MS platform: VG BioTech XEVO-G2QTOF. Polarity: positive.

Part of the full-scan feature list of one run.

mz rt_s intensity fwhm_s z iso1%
394.053 206 4.4e2 2 - -
342.148 206 3.9e2 2 - -
449.031 206 6.4e2 1 - -
534.190 206 4.3e2 1 - -
175.075 207 6.4e2 2 - -
354.098 207 6.2e2 1 - -
534.205 207 4.1e2 2 - -
478.151 207 8.3e2 3 - -
195.066 207 4.2e2 3 - -
128.951 207 3.6e2 1 - -
177.055 207 1.0e3 3 1 11
140.107 207 7.6e2 3 - -
391.051 207 4.0e2 1 - -
323.126 207 3.5e2 1 - -
95.086 208 4.3e2 2 - -
161.132 208 8.8e2 3 - -
611.163 208 7.8e2 3 - -
182.985 208 3.6e2 6 - -
147.118 208 4.8e2 3 - -
707.176 208 4.3e2 1 - -
440.115 208 3.5e2 1 - -
595.165 208 4.5e2 0 - -
179.143 208 4.2e2 3 - -
123.080 208 3.5e2 3 - -
163.111 209 7.3e2 3 - -
111.020 209 3.6e2 1 - -
135.116 209 6.2e2 3 - -
161.135 209 5.1e2 1 - -
215.074 209 3.6e2 1 - -
595.167 210 8.7e2 2 - -
709.196 210 4.9e2 1 - -
270.008 210 3.8e2 2 - -
215.072 210 4.2e2 1 - -
241.165 211 3.7e2 1 - -
165.054 211 5.3e2 2 1 20
111.018 211 3.5e2 1 - -
197.118 212 4.8e2 4 - -
393.063 212 3.6e2 1 - -
237.185 213 6.5e2 1 - -
337.086 213 3.5e2 2 - -
164.041 213 4.2e2 2 - -
355.102 214 9.1e2 2 - -
377.070 214 3.6e2 1 - -
571.185 214 4.2e2 3 - -
345.134 215 6.5e2 3 1 15
709.193 215 3.5e2 3 - -
240.160 215 8.6e2 2 - -
130.966 215 6.6e2 10 - -
111.020 215 6.2e2 4 - -
355.101 216 8.0e2 3 - -
147.041 216 5.9e2 1 - -
182.983 216 4.4e2 1 - -
186.956 216 5.2e2 5 - -
158.002 217 3.5e2 1 - -
169.977 217 5.0e2 6 - -
935.240 217 5.5e2 1 - -
128.951 217 5.0e2 3 - -
224.165 218 8.0e2 4 - -
355.096 218 4.2e2 1 - -
935.222 218 4.0e2 0 - -
493.584 218 6.3e2 4 2 48
355.110 219 3.4e2 2 - -
666.221 220 8.1e2 2 - -
449.116 220 4.5e2 2 - -
355.101 220 6.0e2 0 - -
636.241 221 4.2e2 2 - -
465.105 221 7.7e2 3 - -
485.602 221 3.9e2 0 - -
465.089 221 3.9e2 1 - -
128.948 221 3.8e2 1 - -
111.019 221 5.4e2 1 - -
494.087 221 3.7e2 1 1 25
493.594 221 4.1e2 1 - -
485.594 221 3.7e2 1 - -
936.233 221 3.4e2 2 - -
186.957 222 4.2e2 3 - -
917.263 222 6.4e2 1 - -
534.613 222 4.3e2 2 - -
128.107 222 4.8e2 3 1 10
485.602 222 3.9e2 2 - -
625.165 222 3.7e2 1 - -
178.060 223 3.7e2 1 - -
816.270 223 3.6e2 2 1 37
219.149 223 7.8e2 3 - -
918.291 223 3.6e2 1 - -
355.104 224 5.5e2 3 - -
242.176 224 3.5e2 2 - -
935.265 224 9.2e2 2 1 34
612.173 224 4.9e2 1 1 43
130.967 224 6.4e2 5 - -
612.161 224 3.8e2 2 1 55
169.977 225 4.9e2 1 - -
919.235 225 3.5e2 1 - -
465.114 225 4.1e2 1 - -
919.275 226 4.0e2 1 - -
433.148 226 9.9e2 2 - -
412.218 226 7.2e2 2 - -
611.176 226 6.7e2 1 - -
111.019 227 4.6e2 1 - -
355.098 227 3.7e2 2 - -
230.056 227 3.7e2 2 - -
379.066 227 3.5e2 2 - -
572.277 228 4.6e2 2 1 38
378.069 228 5.7e2 3 - -
169.978 228 3.5e2 1 - -
918.267 229 3.6e2 1 - -
207.137 229 3.4e2 1 - -
650.229 229 8.6e2 1 - -
934.245 229 6.3e2 1 - -
197.118 229 5.8e2 3 - -
355.097 229 3.5e2 2 - -
377.070 230 5.7e2 1 - -
649.234 230 4.1e2 0 - -
916.267 230 7.0e2 1 - -
651.229 230 4.8e2 1 - -
169.981 230 3.6e2 1 - -
339.106 230 8.2e2 1 - -
517.136 230 6.1e2 1 - -
325.072 230 5.1e2 2 - -
917.255 230 4.7e2 1 - -
377.054 230 3.9e2 1 - -
916.232 230 5.6e2 1 - -
517.123 230 3.5e2 1 - -
622.271 230 4.9e2 1 - -
932.273 231 5.6e2 1 - -
128.949 231 3.8e2 2 - -
111.020 231 5.3e2 2 - -
186.957 231 4.0e2 3 - -
917.243 231 3.5e2 1 - -
355.104 231 5.2e2 1 - -
110.018 231 5.0e2 1 - -
517.128 231 4.7e2 1 - -
933.245 232 8.8e2 1 - -
620.255 232 6.0e2 3 - -
169.977 232 5.3e2 1 - -
933.275 232 5.2e2 1 - -
301.621 232 4.0e2 1 - -
355.099 232 3.6e2 2 - -
207.134 232 3.5e2 1 - -
916.245 232 5.6e2 2 - -
630.199 232 4.0e2 1 - -
225.150 232 8.2e2 2 - -
130.966 232 6.2e2 5 - -
186.953 232 4.5e2 2 - -
186.961 232 3.8e2 1 - -
932.231 232 5.6e2 1 - -
128.951 232 3.7e2 8 - -
572.265 233 7.2e2 1 - -
207.138 233 5.7e2 4 - -
224.166 233 9.8e2 1 - -
154.990 233 4.2e2 3 - -
932.260 233 6.2e2 2 - -
535.145 234 6.4e2 1 - -
650.192 234 5.9e2 1 - -
169.979 234 4.5e2 2 - -
651.217 234 4.3e2 1 - -
933.261 234 4.1e2 2 - -
778.271 234 5.8e2 1 - -
304.059 234 5.5e2 1 - -
932.245 234 5.4e2 2 - -
627.181 234 5.0e2 1 - -
650.197 234 4.4e2 1 - -
466.114 234 8.1e2 1 - -
343.080 234 8.4e2 1 - -
449.112 235 4.3e2 1 - -
304.052 235 8.9e2 2 - -
535.141 235 7.5e2 3 - -
627.172 235 7.4e2 1 - -
932.229 235 6.9e2 1 1 39
581.166 235 3.5e2 1 - -
466.101 235 7.5e2 2 - -
624.287 235 3.5e2 2 - -
128.951 235 3.6e2 2 - -
613.169 235 9.9e2 3 1 17
304.062 236 3.6e2 1 - -
186.956 236 4.9e2 4 - -
355.099 236 4.5e2 2 - -
627.190 236 5.0e2 1 - -
169.977 236 4.7e2 3 - -
304.051 236 4.4e2 1 - -
627.174 236 6.5e2 1 - -
343.079 237 3.9e2 1 - -
209.155 237 3.6e2 3 - -
648.221 237 7.5e2 1 - -
932.242 238 5.3e2 0 1 47
612.149 238 4.3e2 1 - -
186.956 238 4.7e2 2 - -
186.960 238 3.8e2 1 - -
834.277 238 9.8e2 1 1 36
303.043 238 3.9e2 1 - -
207.139 238 3.7e2 2 - -
343.077 239 5.4e2 1 - -
834.293 239 4.7e2 1 - -
130.966 239 6.9e2 5 - -
433.115 239 6.1e2 1 - -
253.143 239 3.5e2 1 - -
650.211 239 4.4e2 1 - -
449.109 239 4.0e2 1 - -
651.229 240 3.9e2 1 - -
834.262 240 4.5e2 3 - -
